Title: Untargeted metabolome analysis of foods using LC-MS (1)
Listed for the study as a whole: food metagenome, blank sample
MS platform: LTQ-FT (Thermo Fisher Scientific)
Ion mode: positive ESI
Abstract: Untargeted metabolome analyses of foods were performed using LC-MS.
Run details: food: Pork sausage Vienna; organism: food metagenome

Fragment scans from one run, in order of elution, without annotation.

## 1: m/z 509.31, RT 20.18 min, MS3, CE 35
184.9509 / 0.06
347.2234 / 1.00
421.2296 / 0.03
491.4750 / 0.02

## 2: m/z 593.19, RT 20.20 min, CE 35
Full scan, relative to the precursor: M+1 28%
269.0719 / 0.07
277.1667 / 0.09
294.8479 / 0.08
298.6852 / 0.20
324.9728 / 0.10
339.3336 / 0.05
377.1083 / 0.07
431.0544 / 1.00
431.6795 / 0.05
434.7923 / 0.04
437.9911 / 0.09
457.3169 / 0.08
460.3524 / 0.36
461.2240 / 0.08
495.0468 / 0.20
531.3792 / 0.20
532.7100 / 0.24
535.3981 / 0.02
557.1475 / 0.27
575.3034 / 0.07
577.3675 / 0.23

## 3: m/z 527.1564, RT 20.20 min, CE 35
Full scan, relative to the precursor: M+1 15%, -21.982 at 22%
202.9060 / 0.04
305.1902 / 0.06
347.0942 / 0.52
348.2064 / 0.06
365.1823 / 1.00
366.0640 / 0.05
467.2834 / 0.24
468.2451 / 0.05
509.3925 / 0.17

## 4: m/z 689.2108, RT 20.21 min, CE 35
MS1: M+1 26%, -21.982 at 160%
305.3343 / 0.04
347.2302 / 0.28
348.1443 / 0.05
365.2372 / 0.33
366.3987 / 0.03
408.4868 / 0.03
467.2057 / 0.07
468.3444 / 0.02
509.2744 / 0.60
510.1623 / 0.03
527.3171 / 1.00
528.4103 / 0.09
569.2618 / 0.04
629.3538 / 0.52
630.2516 / 0.07
671.4278 / 0.13

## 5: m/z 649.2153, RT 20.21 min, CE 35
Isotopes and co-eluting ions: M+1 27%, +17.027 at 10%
306.8666 / 0.89
325.1879 / 0.51
448.0339 / 0.13
486.6628 / 0.77
503.1716 / 0.86
529.2526 / 0.98
543.1094 / 0.24
550.8884 / 1.00
558.9439 / 0.33
601.0397 / 0.67
612.4500 / 0.99
630.4598 / 0.59
631.4935 / 0.60

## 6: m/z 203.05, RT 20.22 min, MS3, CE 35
143.1457 / 1.00
158.7464 / 0.61

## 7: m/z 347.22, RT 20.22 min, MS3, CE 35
184.9156 / 1.00
203.2848 / 0.19
300.6896 / 0.11
317.2793 / 0.45
329.2369 / 0.82

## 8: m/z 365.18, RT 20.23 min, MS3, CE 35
184.9237 / 0.11
203.1061 / 1.00
244.9849 / 0.10
274.8524 / 0.05
305.1719 / 0.89
306.0574 / 0.03
347.1807 / 0.32

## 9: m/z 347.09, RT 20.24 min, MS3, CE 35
185.0284 / 1.00
202.6872 / 0.04
329.1227 / 0.08

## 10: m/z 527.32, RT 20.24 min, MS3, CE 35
305.2642 / 0.04
347.1935 / 0.52
365.1559 / 1.00
467.2125 / 0.67

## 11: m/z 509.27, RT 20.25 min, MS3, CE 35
131.2899 / 0.04
184.9564 / 0.06
248.3244 / 0.03
329.4062 / 0.03
346.6703 / 0.17
347.2803 / 1.00

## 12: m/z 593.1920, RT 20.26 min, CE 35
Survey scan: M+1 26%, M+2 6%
251.1784 / 0.07
269.0726 / 0.05
294.9477 / 0.06
298.8945 / 0.33
324.9598 / 0.19
376.9169 / 0.03
408.4803 / 0.03
431.0566 / 1.00
456.8885 / 0.12
461.0376 / 0.12
495.0222 / 0.25
496.8986 / 0.12
557.1226 / 0.13
574.6656 / 0.06
575.4124 / 0.04

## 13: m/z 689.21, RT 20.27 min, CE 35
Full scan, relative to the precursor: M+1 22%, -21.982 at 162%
275.3061 / 0.07
347.3423 / 0.16
348.4039 / 0.02
365.0596 / 0.70
467.4250 / 0.02
509.2840 / 0.37
527.2894 / 1.00
629.3708 / 0.78
630.3602 / 0.06
671.3144 / 0.13
672.3023 / 0.13

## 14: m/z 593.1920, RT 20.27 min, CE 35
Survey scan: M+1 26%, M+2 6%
258.8873 / 0.46
295.2546 / 0.07
296.3644 / 0.06
297.3721 / 0.07
298.8748 / 0.19
307.2267 / 0.05
310.2985 / 0.05
325.1050 / 0.83
340.8185 / 0.16
431.1250 / 1.00
432.3225 / 0.33
438.0398 / 0.08
463.2328 / 0.05
465.3312 / 0.21
486.5234 / 0.05
496.0392 / 0.15
504.9642 / 0.03
506.8212 / 0.24
528.3314 / 0.08
533.5320 / 0.11
535.2421 / 0.05
591.0605 / 0.16

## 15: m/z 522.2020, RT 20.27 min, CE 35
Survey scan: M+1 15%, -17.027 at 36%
223.1947 / 0.03
250.9377 / 0.02
252.9351 / 0.02
324.8876 / 0.33
342.6816 / 0.07
362.2103 / 0.03
416.1768 / 0.03
423.9838 / 0.02
438.7870 / 0.02
470.1457 / 0.08
473.7299 / 0.02
480.4055 / 0.06
486.6981 / 1.00
487.3598 / 0.03
504.0387 / 0.10
504.8724 / 0.50

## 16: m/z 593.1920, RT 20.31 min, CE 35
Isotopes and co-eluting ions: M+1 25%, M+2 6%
258.2924 / 0.03
268.8456 / 0.03
294.9637 / 0.06
298.6714 / 0.24
324.8449 / 0.38
382.0094 / 0.03
411.8361 / 0.09
431.0853 / 1.00
438.5287 / 0.02
447.2575 / 0.03
456.7582 / 0.06
460.9680 / 0.38
465.4194 / 0.02
495.0266 / 0.20
517.2305 / 0.04
531.2887 / 0.06
548.4764 / 0.06
556.7012 / 0.03
564.7411 / 0.02
574.5123 / 0.07

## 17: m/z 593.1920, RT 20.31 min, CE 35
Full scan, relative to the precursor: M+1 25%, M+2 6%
270.8078 / 0.03
284.3515 / 0.04
294.8722 / 0.05
299.0745 / 0.07
299.9698 / 0.04
325.1182 / 0.33
430.9886 / 1.00
432.0125 / 0.24
460.7520 / 0.08
461.5385 / 0.03
478.9039 / 0.06
486.7826 / 0.06
557.0465 / 0.07

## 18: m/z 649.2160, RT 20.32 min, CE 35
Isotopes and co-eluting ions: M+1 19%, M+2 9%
205.9293 / 0.33
307.3159 / 0.08
321.8153 / 0.24
325.0775 / 0.57
372.9084 / 0.15
381.0694 / 0.06
479.0807 / 0.17
487.0950 / 0.75
491.0302 / 0.47
537.8629 / 0.21
551.4734 / 1.00
601.2827 / 0.61

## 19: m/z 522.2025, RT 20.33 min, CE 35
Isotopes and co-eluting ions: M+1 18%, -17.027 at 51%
271.0612 / 0.03
324.9197 / 0.24
486.7055 / 1.00
504.2772 / 0.40
505.0646 / 0.16

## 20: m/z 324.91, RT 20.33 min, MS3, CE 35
127.0145 / 0.08
144.8926 / 0.48
162.6951 / 0.72
181.1664 / 0.06
243.1247 / 0.03
247.0739 / 0.09
258.3987 / 0.09
270.9373 / 1.00
272.9117 / 0.04
288.9866 / 0.26

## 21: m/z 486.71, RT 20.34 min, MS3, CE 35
268.4341 / 1.00

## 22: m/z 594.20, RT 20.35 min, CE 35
234.8922 / 0.05
258.8552 / 0.47
298.6750 / 0.07
324.7531 / 0.10
430.9455 / 1.00
432.2050 / 0.04
575.5353 / 0.22

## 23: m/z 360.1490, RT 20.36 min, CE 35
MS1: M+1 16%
162.9591 / 0.04
288.9229 / 0.03
325.1262 / 1.00
342.0487 / 0.08
342.8761 / 0.15

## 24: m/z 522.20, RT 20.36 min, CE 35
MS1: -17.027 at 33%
324.9557 / 0.28
342.3221 / 0.06
360.0126 / 0.03
413.9491 / 0.02
432.1125 / 0.04
442.4684 / 0.03
478.2679 / 0.03
485.3799 / 0.04
486.7043 / 1.00
502.5266 / 0.05
504.1011 / 0.14
504.7910 / 0.46

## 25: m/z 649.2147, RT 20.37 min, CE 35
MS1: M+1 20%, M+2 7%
486.8947 / 0.23
514.4370 / 0.40
583.2272 / 0.26
618.4306 / 0.28
631.3620 / 0.20
632.9737 / 1.00

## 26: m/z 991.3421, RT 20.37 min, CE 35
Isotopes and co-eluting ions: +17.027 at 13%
282.0454 / 0.67
529.2906 / 1.00
718.9784 / 0.27
764.4093 / 0.23
830.8157 / 0.35
899.2085 / 0.48
984.8214 / 0.52

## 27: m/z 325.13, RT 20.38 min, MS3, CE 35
96.9690 / 0.03
126.8872 / 0.25
145.0289 / 0.36
162.9575 / 1.00
229.1400 / 0.15
259.2214 / 0.03
270.8705 / 0.48
287.7014 / 0.08
288.6778 / 0.83
307.0642 / 0.05

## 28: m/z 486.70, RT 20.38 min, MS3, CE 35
121.1688 / 0.25
247.1120 / 0.14
468.1024 / 1.00

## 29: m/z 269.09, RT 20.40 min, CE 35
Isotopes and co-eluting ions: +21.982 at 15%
136.9571 / 1.00
223.2377 / 0.02
251.0396 / 0.05
251.7240 / 0.04
260.8225 / 0.02

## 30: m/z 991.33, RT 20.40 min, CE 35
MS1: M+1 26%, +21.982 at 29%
418.2242 / 0.51
540.8458 / 0.19
649.1586 / 1.00
